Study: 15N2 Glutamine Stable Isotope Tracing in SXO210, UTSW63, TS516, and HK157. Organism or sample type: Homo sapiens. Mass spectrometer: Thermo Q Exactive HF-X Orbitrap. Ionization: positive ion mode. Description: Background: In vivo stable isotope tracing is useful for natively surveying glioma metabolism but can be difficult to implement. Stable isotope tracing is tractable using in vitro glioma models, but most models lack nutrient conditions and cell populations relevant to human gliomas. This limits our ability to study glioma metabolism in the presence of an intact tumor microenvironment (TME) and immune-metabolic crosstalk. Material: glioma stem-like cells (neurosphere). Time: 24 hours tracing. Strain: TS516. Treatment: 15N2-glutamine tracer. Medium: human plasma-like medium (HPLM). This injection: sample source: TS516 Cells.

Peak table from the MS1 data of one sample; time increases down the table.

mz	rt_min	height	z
408.944	9.35	2.8e4	-
246.921	9.35	2.7e4	-
90.074	9.35	2.5e4	-
115.094	9.35	2.5e4	-
136.061	9.37	1.8e5	-
160.096	9.37	2.3e4	-
273.036	9.37	2.2e4	-
178.022	9.39	2.2e4	-
427.093	9.40	2.6e5	1
449.075	9.40	1.2e5	-
312.981	9.40	3.6e4	-
471.057	9.40	3.3e4	-
298.943	9.40	3.1e4	-
206.066	9.40	2.5e4	-
275.025	9.42	2.0e5	1
290.999	9.42	1.6e5	-
204.051	9.42	8.7e4	-
465.049	9.42	4.9e4	-
271.015	9.42	4.6e4	-
297.007	9.42	3.7e4	-
273.973	9.42	3.0e4	-
118.065	9.42	2.6e4	-
112.075	9.42	2.5e4	-
194.997	9.42	2.4e4	-
214.035	9.42	2.1e4	-
251.991	9.44	1.0e5	-
162.112	9.44	2.7e4	-
236.017	9.46	1.0e5	-
122.056	9.46	6.0e4	-
306.973	9.46	4.4e4	-
257.999	9.46	2.9e4	-
177.040	9.46	2.5e4	-
230.997	9.46	2.2e4	-
198.027	9.48	1.1e5	-
231.068	9.48	5.7e4	-
270.021	9.48	5.1e4	-
187.024	9.50	4.2e4	-
264.090	9.50	2.9e4	-
282.965	9.50	2.9e4	-
89.079	9.50	2.2e4	-
178.992	9.52	3.2e5	-
616.253	9.52	3.4e4	-
252.048	9.52	2.9e4	-
351.936	9.52	2.3e4	-
285.068	9.54	3.1e5	1
194.966	9.54	1.7e5	-
216.948	9.54	1.1e5	-
232.921	9.54	4.8e4	-
90.074	9.54	4.6e4	-
779.067	9.54	2.6e4	-
263.086	9.56	2.2e5	-
301.042	9.56	1.4e5	-
200.974	9.56	1.1e5	-
693.015	9.56	2.8e4	-
158.081	9.56	2.7e4	-
235.092	9.56	2.5e4	-
118.065	9.56	2.4e4	-
124.085	9.56	2.3e4	-
157.108	9.56	2.2e4	-
365.205	9.56	2.2e4	-
152.056	9.58	2.7e5	-
293.096	9.58	7.8e4	-
93.021	9.58	3.6e4	-
809.009	9.58	3.1e4	-
244.190	9.58	2.4e4	-
197.053	9.58	2.3e4	-
589.042	9.60	3.3e5	1
386.046	9.60	2.9e5	1
611.023	9.60	2.8e5	1
626.997	9.60	2.0e5	1
584.086	9.60	1.6e5	1
422.034	9.60	1.4e5	-
605.015	9.60	1.2e5	1
424.001	9.60	5.7e4	-
757.087	9.60	5.2e4	-
403.130	9.60	4.5e4	-
642.971	9.60	4.3e4	-
670.961	9.60	3.1e4	-
118.110	9.60	2.3e4	-
124.058	9.60	2.1e4	-
442.963	9.62	1.8e5	-
633.005	9.62	1.3e5	-
122.083	9.62	1.1e5	-
402.019	9.62	9.9e4	-
408.027	9.62	9.4e4	-
331.053	9.62	5.7e4	-
664.953	9.62	4.5e4	-
224.838	9.62	4.3e4	-
538.081	9.62	3.7e4	-
464.023	9.62	2.6e4	-
689.001	9.62	2.5e4	-
150.026	9.62	2.3e4	-
465.145	9.62	2.2e4	-
648.979	9.64	1.2e5	1
195.122	9.64	3.1e4	-
268.132	9.64	3.0e4	-
185.076	9.64	2.5e4	-
445.983	9.64	2.3e4	-
213.123	9.64	2.1e4	-
188.115	9.70	4.8e4	-
375.222	9.72	1.7e5	1
374.036	9.72	2.7e4	-
85.076	9.72	2.4e4	-
277.102	9.74	8.0e4	-
134.117	9.74	2.8e4	-
159.112	9.74	2.4e4	-
96.922	9.76	1.1e5	-
103.086	9.76	6.5e4	-
122.106	9.76	6.1e4	-
122.078	9.76	4.5e4	-
299.084	9.76	3.3e4	-
112.895	9.78	8.7e4	-
202.885	9.78	3.1e4	-
122.076	9.84	3.9e4	-
380.867	9.84	2.6e4	-
122.088	9.84	2.3e4	-
82.945	9.85	4.3e4	-
298.993	9.85	2.3e4	-
158.081	9.85	2.2e4	-
390.010	9.85	2.2e4	-
79.989	9.87	1.2e5	-
122.056	9.87	6.3e4	-
544.232	9.87	5.3e4	-
409.952	9.87	2.1e4	-
221.016	9.87	2.1e4	-
370.051	9.89	2.2e4	-
188.092	9.91	6.4e4	-
303.902	9.91	3.1e4	-
442.856	9.91	2.3e4	-
136.061	9.93	1.5e5	-
340.080	9.93	9.6e4	-
673.094	9.93	8.3e4	-
218.859	9.93	2.9e4	-
118.089	9.93	2.6e4	-
354.857	9.93	2.4e4	-
657.121	9.95	1.5e5	1
307.082	9.95	6.9e4	-
484.115	9.95	4.2e4	-
362.061	9.95	3.9e4	-
310.086	9.95	2.4e4	-
213.123	9.95	2.2e4	-
91.094	9.95	2.1e4	-
711.050	9.95	2.1e4	-
651.113	9.97	1.4e5	1
679.102	9.97	7.0e4	1
701.084	9.97	4.2e4	-
195.122	9.97	2.6e4	-
268.103	9.97	2.2e4	-
508.001	9.99	3.5e5	1
529.970	9.99	8.8e4	-
529.983	9.99	8.8e4	-
695.076	9.99	7.6e4	1
744.081	9.99	6.1e4	1
157.133	9.99	5.8e4	-
122.057	9.99	5.7e4	-
717.058	9.99	4.5e4	-
637.115	9.99	4.0e4	-
252.048	9.99	3.6e4	-
551.965	9.99	3.4e4	-
739.042	9.99	3.3e4	-
551.952	9.99	3.2e4	-
146.980	9.99	2.3e4	-
132.084	9.99	2.3e4	-
567.927	9.99	2.2e4	-
236.072	9.99	2.2e4	-
118.110	9.99	2.2e4	-
89.087	9.99	2.2e4	-
412.963	9.99	2.1e4	-
122.073	10.01	4.0e4	-
733.030	10.01	2.2e4	-
274.273	10.01	2.1e4	-
147.076	10.03	2.5e5	-
405.008	10.03	1.1e5	-
146.925	10.03	4.8e4	-
448.971	10.03	4.3e4	-
162.112	10.03	4.2e4	-
341.017	10.03	2.6e4	-
567.940	10.03	2.5e4	-
161.977	10.03	2.5e4	-
378.900	10.03	2.5e4	-
138.066	10.03	2.4e4	-
107.966	10.03	2.4e4	-
378.830	10.03	2.4e4	-
115.094	10.03	2.3e4	-
140.985	10.05	1.2e5	-
426.990	10.05	8.5e4	-
422.034	10.05	4.7e4	-
97.028	10.05	3.8e4	-
442.964	10.05	3.2e4	-
114.892	10.05	2.4e4	-
200.102	10.05	2.3e4	-
545.957	10.07	3.3e4	-
238.037	10.09	6.7e4	-
278.902	10.09	5.1e4	-
360.865	10.09	2.7e4	-
184.919	10.11	5.8e4	-
172.975	10.11	5.8e4	-
122.078	10.11	3.9e4	-
195.122	10.11	3.6e4	-
276.961	10.11	2.6e4	-
